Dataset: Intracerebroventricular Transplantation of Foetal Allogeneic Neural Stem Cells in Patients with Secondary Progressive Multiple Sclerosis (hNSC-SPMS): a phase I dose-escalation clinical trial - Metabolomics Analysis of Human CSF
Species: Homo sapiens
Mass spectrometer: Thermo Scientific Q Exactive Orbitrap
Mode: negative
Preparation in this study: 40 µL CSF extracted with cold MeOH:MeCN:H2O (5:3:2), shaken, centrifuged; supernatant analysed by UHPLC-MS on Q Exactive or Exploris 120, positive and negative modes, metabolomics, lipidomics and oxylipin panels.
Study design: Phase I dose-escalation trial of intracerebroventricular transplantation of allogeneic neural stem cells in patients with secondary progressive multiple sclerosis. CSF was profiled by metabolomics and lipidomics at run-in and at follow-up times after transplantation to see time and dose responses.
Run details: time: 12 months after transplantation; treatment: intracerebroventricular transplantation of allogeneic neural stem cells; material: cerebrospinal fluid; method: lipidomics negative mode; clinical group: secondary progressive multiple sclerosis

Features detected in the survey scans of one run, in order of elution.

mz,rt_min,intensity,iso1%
174.860,1.17,9.4e3,-
256.866,1.18,2.7e4,-
198.941,1.18,1.4e4,-
238.990,1.18,1.4e4,-
276.136,1.18,1.2e4,-
177.859,1.18,1.2e4,-
298.177,1.18,1.0e4,-
301.006,1.19,2.7e4,-
257.175,1.19,1.5e4,-
310.178,1.19,1.4e4,-
268.167,1.19,1.4e4,-
522.083,1.19,1.3e4,-
221.104,1.19,1.2e4,-
274.157,1.19,1.2e4,-
141.091,1.19,8.3e3,-
236.870,1.20,2.1e4,-
259.120,1.20,1.6e4,-
524.135,1.20,1.4e4,-
258.125,1.20,1.1e4,-
137.034,1.20,8.3e3,-
143.990,1.20,1.6e4,-
255.172,1.20,1.5e4,-
229.144,1.20,1.0e4,-
381.951,1.21,2.0e4,-
194.082,1.21,1.1e4,-
197.154,1.21,1.1e4,-
239.160,1.21,1.1e4,-
160.051,1.21,1.1e4,-
160.097,1.21,9.9e3,-
200.093,1.21,9.2e3,-
140.071,1.22,7.7e4,-
192.114,1.22,4.6e4,-
134.046,1.22,1.8e4,-
257.240,1.22,1.7e4,-
144.102,1.23,1.6e4,-
359.015,1.23,1.4e4,-
206.942,1.23,1.3e4,-
244.156,1.23,1.1e4,-
169.123,1.23,1.0e4,-
294.146,1.23,8.4e3,-
372.066,1.23,1.2e4,-
399.040,1.23,9.7e3,-
150.066,1.24,7.8e4,-
159.014,1.24,3.2e4,-
157.061,1.24,1.4e4,-
218.129,1.24,1.3e4,-
159.102,1.24,1.1e4,-
292.167,1.24,1.0e4,-
167.118,1.24,9.7e3,-
189.007,1.25,2.9e4,-
189.102,1.25,2.0e4,-
345.034,1.25,1.2e4,-
281.187,1.25,1.1e4,-
146.965,1.25,6.3e4,-
237.871,1.25,3.3e4,-
240.136,1.25,1.7e4,-
285.065,1.25,1.7e4,-
252.865,1.25,1.3e4,-
126.904,1.25,1.0e4,-
187.108,1.26,1.4e4,-
256.130,1.26,1.4e4,-
235.109,1.27,1.2e4,-
272.141,1.27,9.6e3,-
194.905,1.27,5.5e4,-
257.151,1.27,1.7e4,-
182.101,1.27,8.4e3,-
267.114,1.28,2.0e4,-
183.102,1.28,1.4e4,-
191.128,1.28,1.2e4,-
146.081,1.28,1.1e4,-
223.108,1.29,1.8e4,-
179.071,1.29,1.6e4,-
215.129,1.29,1.4e4,-
155.070,1.29,1.2e4,-
161.045,1.29,5.6e4,-
216.124,1.29,1.8e4,-
245.151,1.29,1.6e4,-
172.142,1.29,1.4e4,-
249.124,1.29,1.3e4,-
184.108,1.29,1.3e4,-
154.061,1.29,1.2e4,-
497.168,1.30,3.0e4,-
265.156,1.30,2.1e4,-
239.872,1.30,1.9e4,-
180.859,1.30,1.7e4,-
238.990,1.30,1.5e4,-
167.118,1.30,1.5e4,-
236.971,1.30,1.4e4,-
431.124,1.30,1.1e4,-
147.066,1.30,9.2e3,-
189.067,1.30,6.2e3,-
195.113,1.31,6.4e4,-
175.087,1.31,2.8e4,-
219.114,1.31,2.4e4,-
228.124,1.31,2.1e4,-
203.904,1.31,1.9e4,-
203.940,1.31,1.6e4,-
237.136,1.31,1.2e4,-
284.162,1.31,3.1e4,-
224.128,1.31,1.9e4,-
202.108,1.31,1.8e4,-
273.136,1.31,1.7e4,-
344.039,1.31,1.4e4,-
146.024,1.31,1.3e4,-
382.949,1.31,1.3e4,-
341.208,1.31,1.2e4,-
160.935,1.32,1.5e4,-
383.950,1.32,1.5e4,-
139.050,1.32,1.4e4,-
185.129,1.32,1.3e4,-
166.974,1.32,9.4e3,-
143.045,1.33,6.9e4,-
262.156,1.33,4.2e4,-
242.221,1.33,2.9e4,-
249.135,1.33,2.3e4,-
280.167,1.33,1.8e4,-
282.183,1.33,1.5e4,-
170.093,1.33,1.1e4,-
211.109,1.33,6.2e4,-
151.087,1.33,4.6e4,-
235.974,1.33,3.4e4,-
226.144,1.33,2.9e4,-
204.940,1.33,2.2e4,-
277.167,1.33,1.9e4,-
142.086,1.33,1.6e4,-
308.162,1.33,1.6e4,-
345.034,1.33,1.5e4,-
251.151,1.33,1.2e4,-
466.112,1.33,1.1e4,-
158.071,1.33,1.1e4,-
184.134,1.33,1.1e4,-
128.034,1.33,1.0e4,-
152.034,1.33,9.2e3,-
141.052,1.33,9.1e3,-
137.071,1.34,9.1e4,-
140.071,1.34,8.4e4,-
149.071,1.34,8.3e4,10
183.113,1.34,8.2e4,-
169.097,1.34,5.4e4,-
188.129,1.34,2.8e4,-
199.108,1.34,2.0e4,-
238.956,1.34,1.9e4,-
172.993,1.34,1.8e4,-
241.120,1.34,1.7e4,-
183.102,1.34,1.6e4,-
206.118,1.34,1.2e4,-
136.039,1.34,1.0e4,-
150.066,1.35,8.9e4,-
146.965,1.35,7.4e4,-
163.087,1.35,6.7e4,16
447.135,1.35,5.2e4,39
197.129,1.35,4.2e4,-
223.133,1.35,2.7e4,-
232.109,1.35,2.3e4,-
253.155,1.35,2.1e4,-
194.082,1.35,1.6e4,-
351.034,1.35,1.4e4,-
160.097,1.35,1.2e4,-
250.156,1.35,3.2e4,-
391.074,1.35,2.9e4,-
235.145,1.35,1.9e4,-
322.177,1.35,1.8e4,-
287.152,1.35,1.6e4,-
136.050,1.35,1.2e4,-
173.092,1.35,1.2e4,-
175.133,1.35,1.1e4,-
199.098,1.35,1.1e4,-
187.098,1.35,1.1e4,-
137.071,1.36,1.0e5,-
153.102,1.36,7.3e4,-
255.135,1.36,4.0e4,-
255.055,1.36,2.8e4,-
144.065,1.36,2.1e4,-
150.055,1.36,1.9e4,-
222.316,1.36,1.4e4,-
145.051,1.36,1.2e4,-
171.077,1.36,1.1e4,-
146.024,1.36,1.1e4,-
581.103,1.36,9.4e3,-
154.946,1.36,8.4e3,-
181.098,1.37,7.8e4,13
143.045,1.37,6.8e4,-
209.129,1.37,5.6e4,-
377.058,1.37,4.6e4,-
332.053,1.37,2.5e4,-
522.083,1.37,2.0e4,-
399.040,1.37,1.7e4,-
279.172,1.37,1.7e4,-
187.087,1.37,1.6e4,-
132.922,1.37,6.9e3,-
319.034,1.37,1.1e5,18
226.987,1.37,7.1e4,-
257.151,1.37,2.0e4,-
239.160,1.37,1.7e4,-
169.086,1.37,1.5e4,-
201.941,1.37,1.3e4,-
134.060,1.37,1.2e4,-
138.066,1.37,1.2e4,-
178.087,1.37,1.2e4,-
191.118,1.37,1.1e4,-
422.855,1.37,1.1e4,-
185.082,1.37,1.0e4,-
178.061,1.37,9.2e3,-
203.029,1.38,4.3e4,-
210.113,1.38,2.3e4,-
746.138,1.38,1.6e4,-
344.039,1.38,1.4e4,-
187.133,1.38,1.2e4,-
145.061,1.38,7.3e3,-
238.155,1.39,2.0e4,-
194.118,1.39,1.9e4,-
184.108,1.39,1.5e4,-
307.035,1.39,1.3e4,-
153.102,1.40,6.5e4,-
241.156,1.40,2.1e4,-
200.173,1.40,1.7e4,-
499.090,1.40,1.6e4,-
179.056,1.40,1.0e4,-
278.151,1.40,1.8e4,-
316.058,1.40,1.8e4,-
172.142,1.40,1.7e4,-
213.124,1.40,1.4e4,-
159.102,1.40,1.1e4,-
167.070,1.40,9.1e3,-
227.165,1.41,3.9e4,-
217.039,1.41,2.5e4,-
227.140,1.41,2.3e4,-
351.034,1.41,1.7e4,-
156.102,1.41,1.5e4,-
142.050,1.41,1.4e4,-
143.081,1.41,7.9e3,-
223.122,1.42,4.7e4,-
329.021,1.42,1.5e4,-
166.061,1.42,1.4e4,-
130.086,1.42,1.2e4,-
159.055,1.42,1.1e4,-
129.091,1.42,7.2e3,-
300.044,1.43,3.9e4,-
145.097,1.43,8.3e3,-
160.892,1.44,7.0e4,-
400.945,1.44,6.7e4,-
384.950,1.44,5.8e4,-
382.950,1.44,4.4e4,-
402.947,1.44,2.3e4,-
180.113,1.44,2.1e4,-
145.076,1.44,1.6e4,-
150.008,1.45,9.7e4,-
335.575,1.45,9.7e4,-
321.062,1.45,9.6e4,-
157.122,1.45,7.9e4,-
223.676,1.45,6.9e4,-
242.039,1.45,6.4e4,-
398.944,1.45,6.0e4,-
221.049,1.45,5.9e4,-
261.042,1.45,5.7e4,-
248.079,1.45,5.2e4,-
143.070,1.45,3.4e4,-
386.953,1.45,2.4e4,-
173.071,1.45,2.4e4,-
154.050,1.45,1.9e4,-
150.066,1.46,8.2e4,-
322.051,1.46,6.6e4,-
236.992,1.46,6.5e4,-
143.045,1.46,5.4e4,-
151.005,1.46,5.2e4,-
224.670,1.46,4.9e4,-
323.047,1.46,4.9e4,-
381.072,1.46,4.5e4,-
218.006,1.46,4.3e4,-
188.010,1.46,3.3e4,-
399.945,1.46,3.2e4,-
373.063,1.46,3.2e4,-
192.980,1.46,2.4e4,-
140.071,1.46,7.6e4,-
238.677,1.46,7.1e4,-
430.692,1.46,2.7e4,-
395.244,1.46,2.6e4,-
222.317,1.46,2.6e4,-
378.952,1.46,2.5e4,-
196.097,1.46,2.3e4,-
158.081,1.46,2.2e4,-
422.856,1.46,1.7e4,-
206.996,1.47,9.9e4,-
243.036,1.47,6.8e4,-
234.125,1.47,4.7e4,-
394.946,1.47,4.0e4,-
255.196,1.47,3.9e4,-
287.062,1.47,3.7e4,-
177.103,1.47,3.3e4,-
185.092,1.47,2.8e4,-
141.066,1.47,2.7e4,-
205.098,1.47,2.5e4,-
174.001,1.47,2.3e4,-
168.002,1.47,2.0e4,-
126.055,1.47,1.7e4,-
199.108,1.48,2.8e4,-
157.035,1.49,3.2e4,-
150.011,1.49,3.0e4,-
204.026,1.49,2.5e4,-
189.102,1.49,2.2e4,-
180.077,1.49,1.4e4,-
153.102,1.49,6.7e4,-
191.082,1.49,3.2e4,-
191.093,1.49,2.4e4,-
159.055,1.49,1.5e4,-
142.050,1.49,1.3e4,-
222.934,1.50,9.0e4,-
202.029,1.50,6.5e4,-
396.944,1.50,3.0e4,-
163.060,1.50,1.7e4,-
192.077,1.50,1.4e4,-
174.991,1.50,1.4e4,-
137.071,1.51,7.6e4,-
234.976,1.51,3.9e4,-
196.108,1.51,2.6e4,-
270.147,1.51,2.4e4,-
183.102,1.51,1.5e4,-
161.071,1.51,3.9e4,-
497.093,1.51,3.8e4,-
217.109,1.51,2.0e4,-
174.001,1.51,1.7e4,-
132.044,1.51,1.6e4,-
204.903,1.51,1.5e4,-
149.060,1.51,1.5e4,-
150.066,1.52,7.1e4,-
250.156,1.52,2.9e4,-
189.007,1.52,2.8e4,-
144.065,1.52,2.2e4,-
194.082,1.52,1.8e4,-
177.066,1.52,1.6e4,-
148.051,1.52,1.9e4,-
182.118,1.52,1.5e4,-
145.076,1.52,1.3e4,-
145.097,1.52,8.8e3,-
161.045,1.53,4.9e4,-
269.013,1.53,3.3e4,-
179.093,1.53,1.6e4,-
138.074,1.53,9.3e3,-
240.871,1.54,3.6e4,-
238.892,1.54,1.8e4,-
478.253,1.54,1.6e4,-
169.061,1.54,1.1e4,-
179.118,1.54,1.1e4,-
429.301,1.55,2.3e4,-
134.893,1.55,1.8e4,-
498.094,1.55,1.6e4,-
180.113,1.55,1.6e4,-
173.081,1.55,1.1e4,-
178.858,1.55,1.1e4,-
237.161,1.55,1.0e4,-
162.893,1.55,5.4e4,-
350.126,1.55,2.6e4,-
180.859,1.55,1.5e4,-
264.172,1.55,1.5e4,-
238.990,1.55,1.3e4,-
524.135,1.55,1.2e4,-
142.019,1.55,1.1e4,-
301.167,1.55,1.1e4,-
271.166,1.55,8.4e3,-
311.063,1.55,8.4e3,-
297.182,1.55,8.4e3,-
236.104,1.56,1.6e4,-
243.125,1.56,1.5e4,-
344.039,1.56,1.3e4,-
171.067,1.56,1.2e4,-
136.050,1.56,1.2e4,-
143.990,1.56,1.1e4,-
300.044,1.56,9.8e3,-
166.061,1.56,7.6e3,-
308.162,1.57,1.3e4,-
273.136,1.57,1.2e4,-
263.140,1.57,1.1e4,-
146.081,1.57,9.3e3,-
261.145,1.57,9.0e3,-
254.220,1.57,8.3e3,-
174.066,1.57,2.3e4,-
200.129,1.57,1.4e4,-
206.129,1.57,1.4e4,-
233.154,1.57,1.3e4,-
278.151,1.57,1.2e4,-
303.003,1.57,1.1e4,-
168.113,1.57,1.1e4,-
203.904,1.57,1.0e4,-
142.050,1.57,1.0e4,-
315.193,1.57,8.8e3,-
253.866,1.57,8.6e3,-
137.071,1.58,7.9e4,-
360.048,1.58,2.6e4,-
223.122,1.58,1.6e4,-
361.045,1.58,1.5e4,-
198.124,1.58,1.4e4,-
228.966,1.58,1.3e4,-
258.125,1.58,7.4e3,-
283.192,1.59,1.1e4,-
199.097,1.59,1.0e4,-
240.136,1.59,8.7e3,-
282.146,1.59,8.4e3,-
226.007,1.59,4.5e4,-
301.145,1.59,1.5e4,-
302.023,1.59,1.1e4,-
